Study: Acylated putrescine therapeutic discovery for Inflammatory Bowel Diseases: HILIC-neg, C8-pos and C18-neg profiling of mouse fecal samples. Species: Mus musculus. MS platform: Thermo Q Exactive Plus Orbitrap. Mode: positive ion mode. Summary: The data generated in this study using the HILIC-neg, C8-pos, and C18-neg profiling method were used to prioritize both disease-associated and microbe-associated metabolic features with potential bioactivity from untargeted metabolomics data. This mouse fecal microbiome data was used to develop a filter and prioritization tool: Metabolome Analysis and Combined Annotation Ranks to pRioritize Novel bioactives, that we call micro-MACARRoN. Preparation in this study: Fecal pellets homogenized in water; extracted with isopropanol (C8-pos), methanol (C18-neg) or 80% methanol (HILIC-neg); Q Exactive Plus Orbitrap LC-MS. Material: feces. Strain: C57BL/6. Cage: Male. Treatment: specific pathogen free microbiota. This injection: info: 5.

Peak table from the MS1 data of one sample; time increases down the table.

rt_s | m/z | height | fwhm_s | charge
370 | 296.219 | 6.9e5 | 18 | -
370 | 682.447 | 3.9e5 | 5 | 1
370 | 451.355 | 3.6e5 | 5 | 1
370 | 374.305 | 8.5e5 | 4 | 1
370 | 445.368 | 5.1e5 | 7 | -
370 | 324.326 | 4.1e5 | 5 | 1
370 | 644.791 | 4.0e5 | 6 | -
371 | 591.100 | 4.6e5 | 8 | -
371 | 629.782 | 4.3e5 | 8 | -
371 | 644.457 | 3.7e5 | 7 | 1
371 | 279.232 | 4.4e5 | 6 | 1
372 | 321.279 | 1.4e6 | 5 | 1
372 | 395.313 | 1.1e6 | 4 | 1
372 | 338.305 | 7.3e5 | 5 | 1
372 | 441.336 | 1.7e6 | 4 | 1
372 | 472.378 | 1.1e6 | 4 | -
372 | 373.331 | 4.4e5 | 4 | -
372 | 630.116 | 4.3e5 | 7 | -
373 | 437.339 | 1.2e6 | 7 | -
373 | 473.382 | 3.7e5 | 4 | -
373 | 447.287 | 5.9e5 | 3 | 1
374 | 355.261 | 4.6e5 | 3 | 1
374 | 425.305 | 1.8e6 | 5 | 1
374 | 333.278 | 1.8e6 | 5 | 1
374 | 350.305 | 1.5e6 | 5 | 1
374 | 600.765 | 6.2e5 | 8 | 3
374 | 449.303 | 3.8e5 | 4 | 1
374 | 615.107 | 5.6e5 | 6 | 3
375 | 600.431 | 5.9e5 | 7 | -
375 | 571.415 | 5.6e5 | 6 | -
375 | 237.075 | 8.2e5 | 29 | -
375 | 684.161 | 3.8e5 | 6 | -
375 | 571.081 | 6.2e5 | 6 | -
375 | 487.376 | 6.2e5 | 4 | -
375 | 556.740 | 5.9e5 | 6 | -
375 | 629.402 | 3.8e5 | 3 | 1
376 | 447.383 | 1.7e6 | 6 | 1
376 | 669.149 | 4.8e5 | 5 | 1
376 | 585.756 | 8.2e5 | 6 | 3
376 | 825.591 | 3.8e5 | 5 | 2
